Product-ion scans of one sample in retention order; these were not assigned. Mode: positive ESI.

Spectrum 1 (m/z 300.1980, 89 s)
# m/z,intensité (%)
287.0739,5
284.1826,12
283.1742,100
276.1129,6
251.0547,5
247.1961,7
241.1074,7
238.9574,5
221.0600,7
210.0253,7
201.0018,6
199.0662,5
178.0587,6
167.0721,7
155.0710,5
139.0386,6
138.0611,6
137.0572,9
130.1354,6
129.0532,4
111.0696,6
94.0410,6

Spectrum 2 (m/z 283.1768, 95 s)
# m/z,intensité (%)
278.9700,9
275.1291,10
265.1427,13
247.0728,7
244.0380,12
227.0520,14
223.0303,15
221.0457,8
207.0849,16
184.0461,20
179.9725,10
178.1207,15
177.1100,18
151.0774,10
144.1084,13
139.0750,11
134.0879,16
133.0853,88
131.9497,9
89.0569,100

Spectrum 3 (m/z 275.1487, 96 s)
# m/z,intensité (%)
275.1461,100
267.0286,7
257.1274,6
257.0817,11
241.1309,6
234.9498,7
213.0456,6
207.0752,9
202.8734,13
197.1214,13
185.0848,7
182.0701,8
146.9895,7
132.0672,15
125.0811,7
115.9603,8
111.0072,7
108.9573,7
106.0328,9

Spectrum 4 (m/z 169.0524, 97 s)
# m/z,intensité (%)
169.0490,100
155.0463,2
152.0353,2
151.0678,4
143.0952,1
141.0542,66
140.0904,3
137.0603,1
130.9931,2
128.9731,3
126.0298,16
125.0249,2
124.0129,3
119.0881,2
113.9586,2
111.0721,2
111.0412,1
111.0084,7
110.0328,2
109.0277,12
103.0233,2
77.0365,2

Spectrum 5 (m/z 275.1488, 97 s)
# m/z,intensité (%)
275.1474,100
269.0421,6
257.1618,7
257.0645,7
241.0704,7
239.1362,7
234.9302,5
233.1403,12
225.0029,5
221.0636,5
216.9747,8
214.9963,6
202.0453,7
192.0330,10
181.0618,7
180.0733,11
179.1075,8
167.0751,7
165.0469,12
139.0349,6
133.1047,9
111.0793,6

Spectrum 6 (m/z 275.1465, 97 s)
# m/z,intensité (%)
275.1474,100
256.1586,4
241.0777,6
234.9571,6
231.0896,9
230.1421,16
228.0469,5
222.9720,5
221.0342,5
216.9816,6
211.0548,9
205.8229,5
203.1104,5
203.0755,5
193.9207,8
184.0724,6
167.1485,7
162.0419,14
160.0577,4
156.0449,7

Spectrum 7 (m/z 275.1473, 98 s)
# m/z,intensité (%)
275.1469,100
238.9889,6
230.1408,8
216.1022,7
215.0566,4
197.1127,7
157.0180,6
112.0188,9
105.0672,6
101.0600,6
97.0294,11

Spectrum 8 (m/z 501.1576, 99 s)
# m/z,intensité (%)
501.1617,100
451.5542,9
352.0245,6
323.1233,8
311.0649,7
300.1645,7
298.1918,8
298.1022,7
293.1033,8
292.1047,9
291.0892,10
284.1523,6
280.0612,8
237.0752,7
226.1158,7
216.1099,7
201.0180,6
199.0936,7
187.0849,8
161.0564,9
139.0384,13
137.0577,18

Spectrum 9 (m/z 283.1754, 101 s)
# m/z,intensité (%)
283.1720,94
281.1389,8
281.0905,8
268.0605,7
267.1613,10
263.0820,10
253.0799,11
239.1377,8
235.0969,8
233.0513,8
225.0611,8
207.1046,9
195.1132,12
177.1120,32
150.0167,8
134.0866,13
133.0817,46
129.0833,9
115.0427,8
103.0369,14
89.0572,100
84.0881,7

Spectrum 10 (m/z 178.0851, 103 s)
# m/z,intensité (%)
178.0887,100
172.9498,8
166.0542,8
162.0914,6
160.0769,46
156.0456,9
150.0143,8
146.0559,9
145.0548,15
140.9691,7
130.0650,10
125.0907,12
118.0576,8
117.9294,10
117.0566,18
116.0539,6
113.9659,6

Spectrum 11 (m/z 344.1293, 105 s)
# m/z,intensité (%)
327.0902,16
324.0199,6
279.0370,6
274.0836,8
264.1169,7
215.0865,8
193.0693,8
193.0490,16
189.1039,8
185.0813,100
163.0786,9
162.9679,7
154.0582,11
153.0543,37
151.0349,7
140.0524,7
139.0372,7
133.0650,6
123.0411,11
114.0520,6
103.0407,8
81.0321,6

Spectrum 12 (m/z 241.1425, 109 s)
# m/z,intensité (%)
241.1432,100
226.9541,7
225.1058,6
223.1550,9
220.8480,10
211.9354,11
207.1365,6
196.1393,7
193.9339,8
192.0273,6
186.0859,6
183.0794,11
153.0260,7
144.9678,10
143.1037,5
139.0761,8
127.0375,6
121.0630,6
107.9447,7
106.0392,6
93.0705,7
85.0349,7
